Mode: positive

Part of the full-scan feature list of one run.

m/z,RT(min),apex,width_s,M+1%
619.270,11.35,3.6e1,8,-
992.617,11.35,2.0e1,5,-
112.519,11.35,1.8e1,9,-
577.210,11.35,1.6e1,8,-
335.173,11.35,1.5e1,7,-
452.248,11.36,5.0e1,9,-
636.206,11.37,3.3e1,5,-
287.634,11.37,3.1e1,6,-
499.330,11.37,1.1e1,5,-
460.291,11.38,2.5e1,6,-
546.794,11.38,2.1e1,3,-
286.133,11.38,1.5e1,6,-
113.967,11.39,5.5e1,62,-
275.205,11.39,2.2e1,5,-
112.967,11.39,1.2e1,8,-
601.264,11.40,2.7e1,9,-
241.891,11.41,2.7e1,8,-
637.205,11.42,3.9e1,12,-
571.239,11.42,1.5e1,4,-
100.013,11.42,1.4e1,17,-
535.242,11.42,1.3e1,4,-
143.966,11.42,3.0e1,10,-
111.986,11.42,2.3e1,8,-
527.241,11.42,1.5e1,3,-
337.277,11.43,4.7e1,5,-
102.091,11.43,1.3e1,5,-
461.290,11.44,1.1e1,5,-
632.210,11.45,5.8e1,5,-
596.312,11.45,4.3e1,3,-
279.238,11.45,1.7e1,5,-
269.184,11.45,1.4e1,3,-
505.267,11.46,2.8e1,5,-
287.125,11.46,1.6e1,5,-
602.217,11.46,1.4e1,4,-
184.991,11.48,2.5e1,3,-
489.270,11.48,5.1e1,6,-
634.201,11.48,2.2e1,3,-
506.281,11.48,2.1e1,5,-
494.320,11.48,1.8e1,3,-
243.891,11.48,1.2e1,6,-
488.251,11.49,3.8e1,5,-
482.334,11.49,2.6e1,5,-
569.244,11.50,3.2e1,9,-
529.258,11.50,2.5e1,3,-
243.213,11.50,2.1e1,6,-
286.128,11.50,2.0e1,3,-
1052.635,11.50,1.7e1,5,-
101.073,11.50,1.3e1,9,-
288.630,11.50,1.3e1,4,-
392.195,11.50,1.2e1,4,-
115.964,11.51,2.9e1,7,-
128.956,11.51,2.8e1,19,-
565.213,11.51,1.8e1,6,-
1026.549,11.51,1.1e1,4,-
515.335,11.52,2.3e1,7,-
130.966,11.52,2.1e1,7,-
1075.513,11.52,1.4e1,5,-
471.252,11.53,2.9e1,5,-
262.231,11.53,2.1e1,8,-
471.145,11.53,2.0e1,5,-
112.519,11.53,1.8e1,7,-
1013.561,11.53,1.0e1,5,-
102.096,11.53,1.2e1,9,-
169.985,11.54,1.2e1,4,-
498.311,11.54,1.2e1,5,-
117.963,11.54,1.1e1,7,-
139.990,11.55,3.9e1,16,-
544.298,11.55,1.4e1,4,-
568.234,11.56,4.4e1,2,-
538.311,11.56,4.1e1,6,-
165.986,11.56,1.4e1,5,-
110.020,11.58,4.3e1,12,-
115.969,11.58,2.2e1,8,-
460.273,11.58,2.0e1,3,-
287.635,11.59,2.4e1,7,-
356.157,11.59,1.2e1,6,-
580.300,11.61,2.7e1,3,-
287.133,11.61,1.6e1,3,-
313.278,11.61,1.6e1,6,-
529.260,11.62,3.2e1,6,-
452.246,11.62,2.4e1,5,-
201.015,11.62,1.2e1,5,-
261.225,11.63,5.6e1,4,-
546.375,11.64,5.1e1,9,-
568.243,11.64,4.1e1,8,-
544.291,11.64,1.4e1,7,-
169.986,11.64,1.0e1,7,-
489.271,11.65,4.7e1,7,-
338.290,11.65,2.7e1,5,-
141.000,11.65,2.0e1,5,-
102.092,11.65,1.5e1,5,-
570.253,11.65,1.2e1,3,-
563.203,11.66,1.7e1,4,-
633.192,11.66,1.4e1,4,-
101.070,11.66,1.2e1,7,-
653.230,11.68,1.7e1,4,-
286.128,11.68,1.6e1,4,-
533.358,11.69,2.7e1,7,-
128.955,11.69,2.0e1,5,-
651.233,11.69,1.7e1,5,-
100.013,11.69,1.3e1,4,-
280.240,11.70,3.9e1,9,-
241.887,11.70,3.0e1,15,-
117.966,11.70,1.5e1,4,-
650.234,11.71,2.2e1,4,-
185.988,11.72,1.3e1,5,-
114.976,11.72,1.2e1,3,-
338.292,11.73,2.9e1,3,-
140.999,11.73,2.3e1,14,-
143.963,11.74,3.4e1,16,-
112.522,11.74,2.0e1,7,-
112.967,11.77,1.5e1,5,-
139.991,11.78,4.1e1,18,-
338.283,11.78,2.9e1,8,-
117.963,11.78,1.4e1,4,-
454.292,11.79,1.7e1,7,-
130.970,11.80,2.1e1,10,-
651.237,11.80,1.9e1,6,-
165.993,11.80,1.2e1,6,-
158.966,11.81,5.9e1,29,-
653.242,11.81,1.6e1,6,-
650.223,11.82,2.0e1,7,-
478.300,11.82,1.9e1,3,-
111.984,11.84,1.4e1,4,-
520.342,11.84,1.3e1,4,-
616.470,11.87,2.9e1,4,-
336.272,11.87,2.9e1,4,-
545.387,11.87,1.3e1,6,-
182.979,11.88,3.4e1,3,-
497.345,11.88,2.2e1,4,-
523.293,11.88,1.6e1,5,-
507.281,11.89,2.1e1,6,-
142.993,11.89,1.1e1,5,-
617.460,11.90,1.1e1,4,-
489.259,11.91,4.4e1,5,-
128.953,11.92,2.7e1,14,-
503.344,11.92,1.3e1,3,-
110.021,11.92,4.1e1,12,-
112.518,11.92,2.3e1,12,-
496.347,11.93,5.8e1,14,32
154.994,11.93,3.8e1,7,-
261.225,11.93,3.2e1,7,-
572.444,11.94,3.7e1,4,-
115.966,11.94,2.5e1,6,-
224.000,11.94,1.6e1,6,-
485.392,11.95,3.8e1,7,-
184.991,11.95,3.7e1,12,-
128.958,11.95,2.3e1,9,-
486.159,11.95,1.8e1,5,-
708.319,11.95,1.1e1,3,-
313.242,11.96,5.4e1,4,-
277.223,11.96,1.7e1,4,-
101.072,11.96,1.5e1,4,-
102.096,11.96,1.2e1,4,-
144.991,11.96,1.1e1,5,-
139.991,11.97,4.6e1,5,-
467.361,11.97,3.1e1,9,-
489.344,11.97,5.8e1,4,-
441.367,11.97,4.8e1,12,-
367.329,11.97,2.5e1,4,-
498.405,11.98,5.3e1,6,-
110.019,11.98,4.7e1,3,-
140.963,11.98,1.4e1,8,-
117.964,11.98,1.1e1,9,-
358.278,11.99,3.1e1,3,-
487.173,12.00,1.7e1,3,-
185.989,12.00,1.1e1,3,-
468.394,12.02,4.2e1,6,-
415.222,12.02,3.7e1,6,-
165.989,12.02,1.7e1,7,-
201.011,12.03,1.7e1,8,-
459.340,12.03,3.2e1,5,-
573.446,12.03,1.9e1,3,-
416.311,12.03,1.6e1,3,-
886.537,12.03,1.1e1,6,-
486.149,12.04,1.4e1,6,-
485.395,12.05,4.6e1,4,-
100.011,12.05,1.4e1,5,-
489.349,12.06,4.4e1,6,-
358.268,12.06,3.5e1,7,-
425.375,12.06,2.3e1,3,-
322.298,12.07,2.3e1,4,-
111.976,12.07,1.2e1,4,-
143.962,12.08,3.4e1,12,-
467.367,12.08,2.9e1,4,-
314.248,12.08,1.3e1,6,-
441.374,12.08,4.6e1,4,-
110.022,12.08,3.8e1,5,-
113.018,12.08,2.3e1,6,-
468.390,12.09,5.2e1,8,-
111.522,12.10,3.8e1,36,-
352.314,12.10,3.5e1,12,-
411.359,12.11,2.9e1,5,-
489.159,12.11,1.9e1,6,-
130.967,12.11,1.8e1,3,-
595.256,12.11,1.7e1,5,-
143.964,12.12,3.6e1,5,-
532.394,12.12,1.7e1,4,-
598.286,12.12,1.3e1,4,-
184.992,12.13,3.2e1,7,-
416.318,12.13,1.5e1,9,-
372.292,12.13,1.3e1,5,-
395.356,12.13,1.1e1,5,-
415.307,12.14,6.0e1,18,-
480.316,12.14,4.9e1,8,35
367.336,12.14,1.8e1,3,-
513.316,12.14,1.8e1,13,-
154.973,12.15,1.7e1,6,-
110.019,12.16,3.7e1,6,-
305.278,12.16,1.7e1,5,-
101.075,12.16,1.1e1,8,-
393.326,12.17,3.3e1,12,-
597.310,12.19,1.2e1,5,-
349.304,12.19,5.4e1,7,-
436.291,12.19,2.7e1,3,-
394.357,12.20,3.2e1,11,-
130.969,12.20,1.6e1,9,-
371.278,12.21,3.7e1,5,-
241.888,12.21,2.9e1,8,-
117.962,12.21,1.5e1,4,-
100.014,12.21,1.3e1,4,-
579.306,12.22,2.0e1,2,-
366.316,12.23,1.4e1,6,-
449.293,12.23,1.1e1,4,-
276.633,12.24,1.2e1,4,-
532.394,12.25,2.1e1,6,-
297.151,12.25,1.7e1,7,-
111.982,12.26,1.3e1,6,-
449.312,12.26,1.1e1,3,-
112.970,12.28,1.1e1,4,-
158.009,12.28,1.1e1,3,-
524.365,12.29,2.7e1,3,-
156.992,12.29,1.7e1,8,-
101.069,12.29,1.2e1,5,-
433.242,12.30,3.9e1,9,-
112.520,12.30,2.7e1,14,-
488.367,12.30,2.0e1,3,-
143.964,12.31,4.7e1,11,-
184.991,12.32,4.6e1,10,-
102.092,12.32,1.4e1,7,-
454.362,12.32,1.3e1,4,-
241.887,12.33,3.4e1,8,-
115.971,12.33,2.6e1,6,-
600.472,12.35,1.5e1,7,-
507.273,12.37,1.4e1,2,-
113.967,12.38,5.3e1,28,-
144.985,12.38,1.3e1,3,-
115.968,12.39,3.6e1,36,-
101.509,12.39,1.3e1,5,-
142.992,12.41,1.7e1,5,-
480.312,12.41,3.4e1,5,-
140.997,12.41,3.0e1,7,-
243.890,12.41,2.3e1,14,-
101.069,12.41,1.3e1,6,-
137.964,12.42,1.1e1,5,-
600.484,12.44,1.7e1,4,-
130.971,12.44,1.5e1,4,-
561.396,12.44,1.3e1,6,-
149.029,12.44,1.2e1,3,-
117.964,12.45,1.9e1,8,-
489.264,12.45,1.3e1,7,-
141.001,12.46,3.2e1,4,-
153.979,12.46,1.3e1,5,-
523.366,12.46,5.4e1,5,-
113.015,12.46,2.0e1,9,-
223.995,12.46,1.9e1,3,-
201.010,12.46,1.4e1,8,-
102.097,12.48,1.2e1,4,-
241.893,12.49,3.1e1,10,-
111.983,12.51,1.5e1,5,-
158.966,12.52,3.9e1,10,-
113.018,12.52,2.5e1,23,-
471.244,12.52,1.9e1,4,-
143.964,12.52,4.0e1,5,-
182.970,12.52,3.4e1,3,-
556.448,12.52,3.1e1,12,-
507.277,12.52,1.9e1,6,-
495.378,12.52,1.3e1,3,-
114.074,12.52,1.1e1,6,-
165.987,12.53,1.5e1,7,-
512.419,12.54,4.1e1,4,-
149.029,12.54,3.7e1,7,-
480.311,12.54,2.9e1,3,-
489.281,12.54,1.2e1,4,-
335.265,12.56,5.0e1,3,-
140.952,12.57,1.4e1,5,-
512.428,12.58,5.4e1,5,-
101.014,12.58,1.2e1,5,-
474.356,12.59,1.5e1,8,-
101.074,12.59,1.3e1,4,-
517.389,12.60,2.3e1,10,-
149.026,12.61,3.2e1,4,-
115.966,12.61,3.0e1,8,-
184.989,12.62,4.6e1,25,-
154.971,12.62,2.3e1,9,-
205.200,12.62,1.6e1,4,-
223.987,12.62,1.5e1,4,-
125.964,12.63,1.1e1,8,-
241.889,12.63,2.9e1,7,-
245.898,12.63,1.1e1,4,-
243.890,12.65,2.4e1,10,-
165.989,12.66,1.4e1,4,-
128.953,12.67,1.9e1,5,-
438.388,12.68,1.3e1,4,-
284.912,12.68,1.1e1,3,-
468.390,12.68,5.2e1,4,-
580.324,12.68,1.8e1,3,-
140.965,12.69,1.8e1,7,-
101.012,12.69,1.1e1,12,-
588.384,12.70,3.0e1,4,30
546.332,12.70,2.7e1,5,-
517.383,12.70,1.4e1,4,-
473.355,12.71,4.5e1,12,-
110.021,12.71,4.4e1,79,-
556.457,12.71,1.4e1,4,-
158.969,12.72,3.5e1,9,-
113.018,12.72,2.4e1,17,-
117.963,12.73,1.6e1,7,-
303.695,12.73,1.3e1,6,-
184.992,12.74,4.0e1,7,-
101.070,12.74,1.7e1,4,-
115.969,12.74,3.1e1,18,-
430.343,12.74,1.8e1,4,-
149.024,12.74,1.1e1,3,-
407.344,12.75,3.5e1,10,-
137.973,12.75,1.1e1,8,-
588.371,12.76,2.4e1,4,-
113.967,12.77,4.7e1,41,-
386.298,12.77,1.1e1,5,-
469.400,12.79,2.0e1,4,-
186.976,12.79,3.9e1,8,-
117.967,12.80,1.5e1,5,-
101.074,12.80,1.5e1,8,-
622.380,12.81,1.6e1,4,-
424.369,12.82,3.1e1,8,-
130.970,12.82,1.8e1,8,-
156.990,12.82,1.4e1,7,-
407.344,12.83,2.8e1,4,-
512.423,12.83,1.8e1,5,-
429.321,12.84,5.4e1,2,-
101.070,12.85,1.2e1,3,-
385.301,12.85,4.3e1,9,-
140.997,12.86,3.9e1,29,-
335.264,12.86,2.9e1,4,-
430.329,12.86,1.8e1,2,-
141.001,12.87,2.6e1,5,-
394.361,12.89,2.0e1,4,-
364.325,12.89,1.7e1,6,-
101.509,12.89,1.3e1,21,-
184.992,12.90,5.1e1,6,-
468.398,12.91,3.2e1,8,-
510.336,12.93,3.9e1,4,-
545.393,12.94,2.0e1,4,-
101.075,12.94,1.8e1,9,-
140.963,12.95,1.7e1,7,-
469.131,12.95,1.3e1,6,-
385.300,12.96,4.2e1,8,-
567.198,12.96,2.1e1,5,-
604.219,12.96,1.7e1,3,-
184.988,12.96,4.8e1,5,-
112.520,12.96,3.0e1,12,-
137.969,12.96,1.3e1,8,-
139.995,12.97,5.6e1,3,-
117.967,12.97,1.4e1,9,-
614.496,12.97,1.2e1,4,-
338.288,12.98,5.1e1,12,-
153.964,12.98,1.1e1,5,-
115.966,12.99,1.9e1,4,-
128.954,12.99,1.8e1,15,-
364.339,12.99,1.6e1,9,-
660.359,12.99,1.1e1,4,-
242.893,12.99,1.0e1,6,-
182.972,13.00,3.9e1,4,-
394.360,13.00,2.2e1,6,-
634.452,13.00,1.5e1,4,-
407.348,13.01,1.3e1,4,-
891.566,13.01,1.5e1,5,-
319.287,13.01,1.5e1,5,-
363.320,13.02,2.4e1,6,-
302.984,13.02,1.8e1,4,-
158.965,13.03,3.0e1,11,-
545.391,13.03,2.8e1,4,-
350.332,13.04,1.3e1,6,-
742.480,13.04,1.2e1,4,-
895.512,13.05,5.0e1,5,-
874.533,13.06,4.2e1,12,-
659.382,13.06,3.4e1,7,-
531.271,13.06,2.4e1,8,-
678.489,13.06,2.0e1,4,-
271.087,13.06,1.2e1,6,-
115.973,13.07,2.7e1,5,-
145.958,13.07,1.9e1,10,-
890.553,13.07,4.8e1,6,64
140.962,13.07,2.0e1,4,-
271.189,13.07,1.3e1,7,-
575.414,13.07,1.2e1,4,-
468.399,13.07,1.1e1,6,-
562.207,13.08,1.2e1,4,-
550.424,13.09,2.4e1,10,-
570.464,13.09,2.3e1,7,-
